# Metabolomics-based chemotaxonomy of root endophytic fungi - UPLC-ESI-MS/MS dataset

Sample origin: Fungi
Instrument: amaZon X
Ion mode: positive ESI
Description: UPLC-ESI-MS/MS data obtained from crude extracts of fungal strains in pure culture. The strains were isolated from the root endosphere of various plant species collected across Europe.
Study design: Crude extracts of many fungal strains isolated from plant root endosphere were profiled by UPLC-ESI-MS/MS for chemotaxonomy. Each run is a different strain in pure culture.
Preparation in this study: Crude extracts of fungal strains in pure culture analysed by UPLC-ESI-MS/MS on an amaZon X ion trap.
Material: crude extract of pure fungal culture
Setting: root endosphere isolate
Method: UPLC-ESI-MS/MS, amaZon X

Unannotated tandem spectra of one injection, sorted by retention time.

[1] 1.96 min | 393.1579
268.129 999
269.168 705
270.112 296
358.241 292
376.238 292
291.199 250
213.136 218
267.210 203
301.961 202
373.835 198
113.076 194
135.147 148
332.242 145
196.968 140
320.991 133
306.178 124
225.130 124
373.276 124
377.181 124
224.178 123
193.084 116
279.084 115
226.990 111
150.991 108
170.961 105
266.021 92
311.209 77
295.209 69

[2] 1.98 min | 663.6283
607.308 999
551.272 840
608.239 536
552.355 184
644.087 102
553.137 94
495.263 91
645.857 88
494.138 87
553.490 79
636.648 75
646.245 71
531.900 67
334.111 66
538.321 65
619.017 64
467.976 63
616.176 60
571.774 60
450.053 59
655.616 58
569.303 56
473.991 52
316.084 50
618.179 48
526.804 48
544.189 47
595.991 47

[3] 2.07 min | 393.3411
268.147 999
269.181 468
267.197 262
377.145 243
335.227 131
247.305 124
374.102 124
364.084 113
225.204 108
145.084 107
237.091 104
201.147 91
173.021 84
369.705 84
251.274 84
235.178 80
369.366 76
370.841 75
253.115 71
171.054 70
376.182 69
251.067 68
223.209 67
298.803 66
263.026 65
311.148 64
372.057 63
329.147 62

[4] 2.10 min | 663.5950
607.301 999
551.239 764
608.330 432
552.293 224
553.274 217
609.235 139
495.256 112
600.856 104
467.899 90
497.083 88
588.898 86
601.240 86
496.233 80
552.032 72
236.959 72
600.003 72
632.617 68
631.481 68
563.178 66
618.169 65
468.461 64
652.772 63
625.870 61
643.522 59
277.115 58
251.211 53
646.526 52
452.084 51

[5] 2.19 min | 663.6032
607.315 999
551.245 548
552.327 432
608.329 430
495.253 209
607.679 166
334.106 160
588.813 157
496.225 143
545.242 131
606.995 129
600.070 105
627.988 102
604.053 78
588.241 77
544.120 76
625.589 74
602.024 68
534.959 68
629.929 67
337.053 67
617.742 65
628.523 62
329.991 61
455.022 60
599.014 60
358.430 59
635.431 59

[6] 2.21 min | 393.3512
268.123 999
269.171 842
195.178 488
335.295 372
199.059 353
220.084 337
254.101 320
377.100 318
200.116 312
376.782 283
310.214 277
373.992 251
377.879 251
253.147 242
333.897 241
373.267 215
266.085 215
376.181 185
215.178 179
311.959 177
157.022 173
309.221 168
252.209 167
362.053 167
169.959 164
267.268 161
211.207 153
267.084 151

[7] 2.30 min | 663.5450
607.261 999
551.342 535
608.316 482
495.160 266
597.772 181
525.274 171
545.460 132
214.084 129
553.111 116
618.366 111
552.233 111
599.844 98
423.053 96
465.983 96
535.905 88
645.303 87
615.909 86
517.617 84
455.366 83
653.090 78
515.147 76
552.771 73
454.804 71
508.897 71
645.991 70
600.243 66
535.070 66
461.366 65

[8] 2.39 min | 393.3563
268.128 999
269.128 693
213.093 482
267.098 405
257.835 304
335.206 294
270.119 286
336.253 273
339.113 219
309.178 191
327.305 165
370.366 164
366.945 152
270.959 152
288.094 135
345.835 127
378.240 126
266.147 122
376.990 120
375.835 114
211.087 113
227.085 109
194.053 108
374.084 99
221.177 99
263.053 96
289.021 96
241.182 93

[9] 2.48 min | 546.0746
335.094 999
529.244 625
519.089 361
487.260 345
527.179 337
249.053 286
499.844 274
337.025 250
334.104 246
332.040 243
411.037 240
500.849 224
481.184 219
521.365 218
244.084 216
528.868 215
507.115 209
502.063 205
414.150 193
413.283 189
482.193 185
528.170 180
537.116 173
475.275 165
405.084 163
294.147 146
331.084 144
518.339 142

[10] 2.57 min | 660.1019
449.968 999
450.943 333
642.050 157
463.958 112
571.713 110
640.928 105
460.975 95
519.084 89
333.959 75
640.116 75
614.917 73
596.045 72
518.148 70
463.139 62
626.328 60
467.991 59
633.085 58
406.018 56
519.360 54
462.027 51
371.241 50
565.772 49
465.147 48
512.195 44
585.115 44
442.710 43
407.675 43
579.897 43

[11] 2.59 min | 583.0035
386.021 999
508.201 215
384.988 103
553.518 74
566.258 68
565.129 64
383.923 57
565.962 48
508.926 48
476.553 45
386.838 42
448.928 42
358.010 38
473.775 36
497.929 35
525.060 34
381.900 32
406.115 29
520.272 29
482.898 29
564.150 27
420.022 27
564.335 27
476.932 26
383.053 26
478.940 26
295.053 26
536.932 26

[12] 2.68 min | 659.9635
450.060 999
640.876 560
595.257 497
623.865 475
624.879 463
495.195 453
623.122 438
474.240 430
614.627 429
497.093 415
269.068 399
300.053 378
417.053 358
477.108 330
561.963 327
626.022 294
642.022 291
597.216 291
440.115 289
514.053 287
379.949 285
478.713 260
654.460 259
615.365 257
559.366 252
648.975 246
414.183 240
496.835 235

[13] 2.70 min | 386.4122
375.459 999
370.116 933
347.961 909
354.303 820
216.074 779
284.980 770
222.900 727
321.991 725
233.143 708
311.147 704
344.147 699
368.993 673
371.115 644
317.678 628
283.946 574
272.022 566
316.167 531
339.959 492
367.030 473
210.209 346
284.183 325
215.021 314
269.178 309
301.054 306
384.865 295
372.102 283
145.053 277
326.212 253

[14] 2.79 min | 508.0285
391.172 999
494.055 854
298.018 850
492.005 849
444.069 806
314.961 793
366.148 759
358.115 755
426.944 650
380.366 629
475.837 609
360.034 589
310.051 582
306.147 539
463.120 496
296.053 487
227.074 464
441.428 461
491.031 460
465.928 451
460.835 450
456.461 448
268.278 433
253.084 429
490.275 424
445.149 408
349.054 399
415.084 397

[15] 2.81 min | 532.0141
334.110 999
263.990 940
339.157 867
442.167 786
244.178 635
434.166 539
491.129 478
467.919 401
406.111 399
387.834 389
525.007 386
333.241 364
350.022 341
385.745 340
473.303 330
322.054 326
366.960 322
476.179 316
504.835 310
484.932 289
490.117 283
516.056 282
505.355 269
407.991 260
444.147 259
283.147 253
266.959 245
388.897 244

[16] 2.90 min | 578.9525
515.992 999
547.429 927
466.014 904
549.037 782
551.962 739
263.116 683
413.207 683
529.397 668
562.162 665
496.241 627
560.155 622
333.136 595
380.928 586
412.085 565
518.007 552
518.180 551
414.992 548
376.268 530
370.987 511
211.147 501
553.743 500
449.280 500
333.959 499
550.428 487
306.116 476
561.183 472
549.463 462
368.949 451

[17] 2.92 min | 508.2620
492.140 999
490.097 553
471.963 552
419.142 456
485.307 410
491.061 371
489.062 363
402.090 356
226.116 305
378.069 296
461.023 290
476.191 290
460.772 250
371.178 240
357.678 228
330.834 225
255.994 221
286.965 220
406.876 219
400.147 217
308.147 207
463.039 206
242.002 196
415.053 195
427.802 193
421.809 189
474.030 185
395.022 182

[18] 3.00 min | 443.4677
247.098 999
248.114 645
425.130 270
249.078 131
426.104 116
214.039 101
244.032 99
232.044 85
427.269 64
398.132 60
398.872 56
379.094 55
215.064 53
413.013 52
231.078 41
330.937 40
310.150 40
352.118 38
412.187 36
415.032 36
308.110 34
254.876 32
384.972 31
332.991 30
258.227 30
326.147 28
300.991 27
416.942 27

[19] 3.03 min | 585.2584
566.192 999
567.045 505
538.039 430
520.983 390
372.166 388
388.005 284
568.200 245
346.962 219
536.083 218
533.140 217
525.036 212
541.047 211
567.935 204
325.022 202
546.024 200
523.191 172
357.022 161
375.916 151
433.850 149
233.958 141
553.913 140
495.805 123
366.826 123
493.775 123
576.147 119
321.178 115
398.803 114
567.152 113

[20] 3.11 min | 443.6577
312.065 999
313.070 229
247.089 138
244.089 73
310.031 69
248.058 68
425.090 62
399.030 58
399.942 55
230.058 50
425.993 49
382.366 49
370.065 48
267.991 48
428.492 46
424.017 45
412.979 44
412.046 41
409.040 37
231.084 37
416.067 34
398.083 34
249.241 33
396.253 32
427.211 29
180.116 29
289.022 29
441.210 28

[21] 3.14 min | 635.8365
619.011 999
421.122 958
378.026 891
341.060 555
571.945 552
616.993 546
336.199 517
617.868 439
334.116 429
356.097 414
618.157 405
456.023 397
588.151 395
593.029 394
617.253 391
571.355 383
363.008 379
599.944 363
588.984 351
534.491 332
576.273 326
553.898 324
598.247 322
274.908 316
589.949 300
486.452 293
423.147 282
394.210 281

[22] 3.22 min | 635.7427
572.937 999
571.339 666
619.200 648
341.096 438
618.109 428
605.951 369
571.914 351
377.959 347
292.031 339
591.214 323
425.107 283
588.907 282
502.243 280
278.068 268
612.022 262
565.016 252
572.266 251
573.148 249
561.223 244
569.988 243
602.898 235
433.241 232
362.996 229
395.991 224
398.171 222
457.084 220
457.959 219
422.131 210

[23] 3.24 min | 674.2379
504.164 999
505.195 301
244.079 258
646.133 52
464.048 38
641.959 35
431.095 33
577.076 32
655.833 30
435.172 30
245.080 30
521.684 29
547.741 27
613.797 27
468.897 27
612.128 26
488.127 25
629.977 25
616.053 23
637.904 23
331.952 23
343.022 22
484.178 22
613.086 22
656.212 21
288.866 19
560.024 19
589.962 19

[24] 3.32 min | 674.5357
504.162 999
505.153 211
244.101 187
431.271 36
656.009 31
506.158 31
542.888 23
609.991 22
628.738 20
655.053 19
486.241 17
245.161 17
656.838 16
603.076 16
332.174 15
462.931 13
630.681 13
477.274 13
475.022 13
655.695 13
640.210 12
637.116 12
485.270 11
480.084 11
555.835 11
655.528 10
464.145 10
422.144 10

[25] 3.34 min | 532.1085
514.056 999
433.960 683
501.085 604
515.081 600
499.862 583
439.134 582
451.975 553
495.220 543
313.384 538
445.211 509
503.148 482
472.161 472
360.147 439
500.254 417
432.084 399
296.065 385
282.272 366
485.915 365
334.959 350
487.145 343
410.068 335
251.957 333
254.022 333
436.126 332
510.429 321
305.894 315
383.100 313
183.897 313

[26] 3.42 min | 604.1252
489.156 999
490.154 299
461.204 194
326.095 138
586.063 117
360.046 93
587.219 77
227.220 65
293.033 65
327.091 61
372.062 57
462.270 53
540.082 53
508.177 52
541.057 51
197.065 45
535.111 44
584.981 43
352.029 43
569.091 43
342.142 43
496.772 41
541.938 40
229.110 40
491.222 39
471.162 38
557.870 36
507.183 36

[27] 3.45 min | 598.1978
580.148 999
579.117 818
229.116 509
466.062 437
389.095 413
581.048 412
526.990 392
550.984 333
528.077 276
388.117 274
334.943 264
579.358 258
387.058 252
582.118 243
539.080 238
510.870 238
538.045 237
547.911 234
465.089 230
580.557 227
540.098 226
464.057 219
453.213 212
399.935 209
412.859 197
386.090 196
552.904 195
459.930 193

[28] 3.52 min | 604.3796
489.170 999
490.152 219
461.200 146
326.147 130
360.180 95
423.045 54
227.116 50
261.117 42
507.146 39
491.205 37
586.260 37
462.239 30
293.078 27
441.263 27
338.076 24
372.075 23
443.112 23
471.154 23
233.066 22
361.182 22
229.100 21
422.073 20
463.199 20
532.990 19
421.029 18
332.109 17
390.176 17
197.062 17

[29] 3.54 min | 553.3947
244.072 999
245.114 330
343.159 228
370.055 123
534.082 102
449.067 83
435.284 78
534.806 77
408.141 73
491.183 69
326.056 66
527.586 64
536.181 64
373.177 64
506.064 62
490.150 62
215.153 61
488.090 61
494.281 59
537.027 57
533.002 54
538.489 54
473.030 53
482.038 52
227.081 52
319.233 51
535.226 51
386.991 49

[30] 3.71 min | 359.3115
341.093 999
285.032 679
229.052 578
342.112 204
257.023 112
286.023 74
238.997 60
311.125 56
267.083 55
343.089 47
327.037 43
230.003 38
206.983 37
287.022 27
231.065 25
258.078 24
261.105 19
312.065 17
197.177 14
309.102 13
211.965 13
325.131 12
245.199 11
302.109 10

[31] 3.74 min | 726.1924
596.024 999
597.007 250
708.090 175
563.992 87
594.041 86
709.067 61
390.014 58
595.176 31
391.037 25
434.021 23
565.029 23
706.108 21
364.033 19
693.982 19
461.039 17
578.966 15
578.002 14
434.959 12
233.995 12
676.051 12

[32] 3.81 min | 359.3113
341.126 999
285.011 531
229.000 525
326.948 205
342.116 192
229.851 131
340.190 121
301.084 117
206.991 99
217.133 98
246.022 95
286.112 90
343.305 89
311.233 75
242.931 68
183.048 67
302.045 65
318.023 61
332.147 57
333.116 56
236.022 52
272.022 52
326.110 52
172.928 48
314.928 46
258.990 43
232.115 43
235.084 43

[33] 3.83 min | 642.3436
472.186 999
473.167 318
525.229 227
624.125 166
625.111 162
399.146 125
474.199 96
417.134 67
459.069 65
355.189 65
226.087 63
526.158 57
580.177 55
622.931 50
579.098 44
454.040 41
400.146 39
596.095 32
461.065 30
432.325 29
597.889 29
397.056 28
454.381 27
402.027 27
460.176 26
414.190 25
432.046 25
465.303 24

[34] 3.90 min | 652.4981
440.187 999
244.094 719
441.170 183
245.104 100
409.317 41
381.164 41
310.149 35
227.131 33
409.109 30
634.060 24
634.510 23
633.257 21
555.138 19
622.102 18
590.126 18
408.271 16
355.085 16
635.209 16
439.440 16
410.229 15
442.261 15
451.002 15
634.960 14
398.164 14
424.053 13
620.899 12
506.210 12
527.053 12

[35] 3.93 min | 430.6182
400.148 999
412.305 647
401.053 537
398.283 295
413.148 225
411.202 223
267.133 214
249.076 194
234.234 194
209.065 176
415.186 156
416.214 154
372.115 144
340.090 140
219.036 137
397.070 133
383.915 126
403.178 126
159.098 125
388.323 123
233.130 123
215.120 120
385.047 114
390.092 113
195.074 100
371.072 92
261.100 86
210.153 86

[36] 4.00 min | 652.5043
440.171 999
244.106 716
441.216 301
409.273 156
635.173 154
245.087 145
620.065 71
427.125 68
593.078 60
591.085 57
633.127 57
633.761 54
620.986 52
635.952 47
398.119 46
317.067 41
385.102 41
442.189 41
607.884 40
634.050 38
604.059 38
410.172 36
636.224 35
607.085 35
645.116 33
409.943 31
484.948 31
603.077 29

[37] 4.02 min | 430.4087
275.131 999
400.080 827
412.145 489
413.128 389
414.061 356
416.139 317
395.148 263
399.176 248
276.038 226
371.015 225
401.017 171
385.196 166
415.248 164
397.166 157
244.030 145
344.207 134
351.147 133
181.065 128
398.022 125
249.139 121
370.180 119
414.986 119
368.052 117
417.082 110
412.469 110
398.299 109
367.140 109
384.192 107

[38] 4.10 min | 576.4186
461.273 999
326.176 838
251.158 446
211.158 440
462.242 232
183.163 164
327.183 131
439.265 119
252.142 96
223.111 79
558.271 61
212.152 47
559.248 45
560.198 42
178.109 34
463.322 33
328.238 31
392.179 30
376.116 24
433.269 21
440.274 20
414.224 20
511.897 19
348.078 19
393.146 18
289.979 17
517.089 16
324.183 15

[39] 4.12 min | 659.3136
489.167 999
245.092 298
490.166 252
415.198 113
387.174 66
640.988 47
416.152 44
642.146 30
491.268 27
639.957 26
388.225 20
246.054 18
640.177 17
217.114 16
612.966 12
377.071 11
502.070 11
641.197 10

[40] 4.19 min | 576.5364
326.166 999
461.245 923
251.101 416
462.234 396
211.135 348
183.157 208
544.094 144
327.185 143
498.110 130
545.066 128
439.196 116
562.018 114
557.106 106
558.252 94
212.134 90
433.241 89
526.064 78
178.190 70
559.137 67
558.021 67
548.188 65
252.174 64
378.030 63
470.158 63
499.075 62
440.229 61
549.124 57
223.125 53

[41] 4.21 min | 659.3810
489.157 999
490.169 332
245.093 299
641.040 110
640.146 92
642.071 74
639.909 64
450.145 61
446.073 60
387.043 58
415.212 57
445.071 56
643.047 53
595.036 50
614.927 47
598.155 46
596.014 44
416.099 44
597.009 43
433.911 38
555.047 38
525.150 38
640.602 37
449.173 36
613.005 35
622.139 34
333.115 34
614.155 34

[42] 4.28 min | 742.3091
532.111 999
533.074 369
546.105 317
547.130 154
408.114 135
560.122 86
534.068 79
409.136 57
561.078 55
529.129 44
528.102 32
727.073 31
724.318 30
578.137 25
559.105 24
422.110 23
723.986 23
394.067 23
548.139 22
556.163 21
545.088 20
395.168 19
516.077 19
587.142 19
725.042 18
723.120 18
542.108 17
514.061 17

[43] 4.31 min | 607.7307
424.119 999
425.198 888
591.238 640
384.118 383
426.195 213
550.118 157
196.047 151
577.159 138
592.248 135
578.134 133
589.026 92
588.046 79
397.191 64
453.129 49
548.226 48
576.250 43
575.994 43
547.062 40
559.004 39
588.223 39
590.062 39
400.082 35
533.042 34
578.962 34
412.092 33
385.111 33
427.233 32
593.168 31

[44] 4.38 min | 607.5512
425.171 999
591.211 657
526.335 604
424.087 432
592.189 300
577.117 292
589.189 273
508.331 264
545.053 246
590.116 229
426.131 220
575.066 217
576.110 212
550.222 211
546.088 208
588.088 183
355.240 176
547.111 157
411.101 136
373.146 121
527.393 121
384.097 120
542.873 111
525.371 109
434.172 103
578.249 100
548.038 96
562.082 96

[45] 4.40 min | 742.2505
532.114 999
546.068 532
710.158 368
533.136 325
415.144 224
711.141 220
724.301 172
548.114 123
560.155 121
547.143 118
708.144 114
529.026 108
723.088 107
530.084 104
723.311 103
697.118 95
724.990 92
727.126 86
394.131 85
606.026 83
740.147 81
408.202 78
695.140 76
528.086 75
679.927 73
713.061 71
676.888 68
514.195 67

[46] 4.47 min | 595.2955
400.122 999
399.144 417
401.127 247
577.171 121
552.091 81
563.051 68
578.058 66
564.116 47
312.041 40
566.099 37
579.147 30
402.083 27
494.072 25
550.094 22
580.107 21
576.180 20
536.075 20
561.091 20
562.159 20
542.233 19
575.982 19
551.227 19
385.125 19
568.025 18
233.106 18
383.118 18
563.185 17
565.054 17

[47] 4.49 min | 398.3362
383.081 999
369.085 849
381.161 686
384.126 557
382.095 519
380.166 468
379.133 376
371.151 230
337.187 217
338.082 204
244.054 200
339.109 198
310.106 193
354.065 188
309.026 180
328.151 141
370.030 131
351.959 128
351.053 119
385.106 115
177.078 113
225.229 113
190.146 110
357.049 105
145.151 104
361.186 104
264.130 104
367.174 102

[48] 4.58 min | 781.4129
622.342 999
622.689 491
495.014 251
621.893 199
538.993 171
563.655 165
539.988 162
540.975 158
624.633 153
559.951 122
621.581 120
624.881 115
558.238 112
624.187 111
560.445 108
623.426 106
496.127 104
562.982 97
623.088 93
564.481 91
559.533 91
565.203 88
624.399 83
621.118 80
538.098 78
537.905 76
619.593 76
556.012 74

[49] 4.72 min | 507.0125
487.220 999
489.226 430
490.137 415
488.184 406
471.183 215
265.028 129
469.156 106
453.310 97
505.167 93
470.224 93
445.203 90
491.173 69
472.227 68
314.124 66
444.192 58
218.034 55
419.214 55
459.279 53
477.195 52
473.219 52
388.098 49
252.022 46
451.176 45
280.138 44
479.148 43
443.166 41
349.222 39
292.030 38

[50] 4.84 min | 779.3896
401.097 999
402.205 293
681.160 238
760.104 237
761.115 233
745.245 179
759.122 178
759.361 160
777.180 151
401.214 144
696.069 133
746.171 132
762.266 126
508.125 124
536.061 116
399.109 113
714.065 111
747.167 100
441.130 98
720.359 97
494.054 95
372.148 92
716.120 88
374.132 88
730.179 86
750.258 85
732.911 83
553.025 82

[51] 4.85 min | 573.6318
555.261 999
294.181 611
262.131 578
556.049 479
414.301 346
515.272 333
531.327 319
440.232 284
456.236 278
264.121 264
556.324 253
512.213 250
223.191 214
413.293 178
220.116 174
537.175 171
554.160 162
275.099 161
263.024 155
281.109 142
510.259 140
530.622 138
295.037 133
509.084 132
236.108 131
485.233 128
530.201 128
457.270 122
